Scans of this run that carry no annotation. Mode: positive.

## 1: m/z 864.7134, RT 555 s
98.9823 0.01 / 255.2328 0.16 / 256.2347 0.01 / 283.2639 1.00 / 284.2683 0.21 / 285.2676 0.02 / 311.2951 0.17 / 312.3004 0.03 / 415.3561 0.01 / 435.3720 0.01 / 613.4318 0.02 / 864.7136 0.35

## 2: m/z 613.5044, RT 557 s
89.0589 0.05 / 142.0772 0.05 / 177.1153 0.04 / 179.0515 0.02 / 184.9301 0.04 / 193.1602 0.04 / 194.9978 0.06 / 212.2437 0.05 / 220.1807 0.04 / 227.2081 0.05 / 228.1823 0.03 / 229.1446 0.05 / 233.1818 0.06 / 238.1736 0.04 / 283.2646 0.05 / 284.2769 0.04 / 311.2940 0.10 / 312.2951 0.05 / 527.2520 0.03 / 569.2083 0.04 / 610.3481 0.03 / 610.4406 0.05 / 610.4858 0.07 / 611.2283 0.03 / 611.3981 0.05 / 611.4930 0.11 / 611.5654 0.04 / 613.5041 1.00

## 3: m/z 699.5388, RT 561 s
81.0698 0.02 / 121.1003 0.02 / 129.0674 0.02 / 179.1822 0.01 / 187.0743 0.01 / 187.1134 0.02 / 187.1475 0.03 / 193.1270 0.02 / 199.1326 0.01 / 217.2053 0.03 / 229.1565 0.01 / 241.9453 0.01 / 243.2372 0.01 / 281.2471 0.01 / 283.2586 0.02 / 305.1600 0.02 / 311.2852 0.02 / 313.3110 0.01 / 395.3969 0.01 / 416.3122 0.03 / 596.3765 0.01 / 641.4053 0.02 / 678.6435 0.03 / 696.5837 0.01 / 697.4672 0.01 / 697.5526 0.03 / 697.6425 0.01 / 699.5416 1.00

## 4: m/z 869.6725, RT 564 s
90.0623 0.02 / 98.9828 0.12 / 117.0873 0.02 / 144.0646 0.02 / 214.1638 0.01 / 228.2007 0.02 / 255.2296 0.04 / 256.2445 0.02 / 267.1696 0.04 / 283.2640 0.11 / 284.2669 0.05 / 286.2785 0.01 / 287.2843 0.01 / 309.2827 0.02 / 318.7164 0.02 / 340.3275 0.01 / 389.2267 0.01 / 393.3260 0.02 / 435.3564 0.06 / 446.2181 0.01 / 497.7093 0.01 / 592.2843 0.02 / 593.2662 0.02 / 865.7025 0.24 / 866.5928 0.02 / 866.7163 0.19 / 867.6545 0.69 / 869.6711 1.00

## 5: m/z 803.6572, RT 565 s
93.0716 0.01 / 244.2368 0.01 / 255.2324 0.09 / 283.2635 1.00 / 284.2661 0.15 / 285.2678 0.02 / 311.2508 0.01 / 311.2938 0.41 / 312.2968 0.05 / 313.3021 0.02 / 416.3447 0.01

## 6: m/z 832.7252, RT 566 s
87.0481 0.03 / 101.0810 0.03 / 157.1282 0.03 / 185.1354 0.04 / 199.1665 0.03 / 214.1246 0.03 / 227.1973 0.07 / 231.1974 0.03 / 233.1775 0.03 / 255.2265 0.04 / 283.2635 0.28 / 288.1008 0.02 / 310.2650 0.03 / 311.2950 0.31 / 312.2950 0.07 / 499.2645 0.03 / 506.3419 0.03 / 580.3845 0.02 / 693.4508 0.03 / 707.4813 0.03 / 828.5555 0.05 / 828.6536 0.38 / 829.5092 0.03 / 829.5736 0.08 / 829.6508 0.20 / 830.5854 0.03 / 830.6528 0.04 / 832.7227 1.00

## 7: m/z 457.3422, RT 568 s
78.9990 0.12 / 125.1354 0.12 / 315.2726 0.07 / 366.2350 0.11 / 370.2274 0.06 / 413.3557 0.06 / 454.4304 0.07 / 455.3840 0.07 / 455.4255 0.23 / 457.3375 1.00

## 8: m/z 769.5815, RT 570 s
228.2055 0.01 / 255.2348 0.01 / 256.2361 0.01 / 279.1039 0.01 / 283.2654 0.02 / 311.2972 0.01 / 331.2523 0.01 / 485.3085 0.01 / 509.3523 0.01 / 569.4022 0.01 / 765.6127 0.01 / 766.6566 0.01 / 767.6123 0.01 / 767.9960 0.01 / 769.5814 1.00

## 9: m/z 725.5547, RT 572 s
118.0903 0.01 / 129.8891 0.01 / 220.1419 0.01 / 221.0824 0.02 / 227.1595 0.01 / 227.2025 0.03 / 311.2878 0.02 / 312.2795 0.02 / 415.2650 0.02 / 443.3956 0.02 / 498.3483 0.02 / 511.2585 0.01 / 569.4424 0.01 / 653.7264 0.01 / 662.6498 0.01 / 680.7607 0.02 / 714.1369 0.01 / 716.0045 0.01 / 717.7197 0.01 / 722.4957 0.02 / 722.6110 0.01 / 723.4828 0.01 / 723.6145 0.01 / 723.9828 0.02 / 725.5528 1.00

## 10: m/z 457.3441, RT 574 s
168.0834 0.08 / 289.1420 0.05 / 389.3710 0.05 / 411.2686 0.03 / 457.3411 1.00

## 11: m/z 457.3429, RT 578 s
175.1488 0.14 / 197.0979 0.10 / 205.1266 0.10 / 212.1651 0.06 / 250.2647 0.16 / 411.2712 0.12 / 411.4068 0.21 / 429.4221 0.05 / 457.3436 1.00

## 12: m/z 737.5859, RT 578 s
89.0615 0.01 / 117.0852 0.01 / 140.0474 0.01 / 186.1242 0.01 / 213.0212 0.01 / 283.2542 0.02 / 284.2640 0.03 / 309.2817 0.01 / 413.2540 0.01 / 481.3484 0.01 / 483.3543 0.01 / 491.4554 0.01 / 511.3924 0.01 / 657.3674 0.01 / 665.4564 0.01 / 673.4161 0.01 / 675.4866 0.01 / 689.4411 0.01 / 690.4485 0.02 / 692.3843 0.01 / 701.5704 0.01 / 723.5927 0.01 / 735.4566 0.04 / 735.5109 0.03 / 735.5745 0.07 / 737.5899 1.00

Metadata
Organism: Homo sapiens
MS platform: maXis
Extract: 90% ethanol
Material: feces (swab extract)
Dataset: AMG 500 09202016
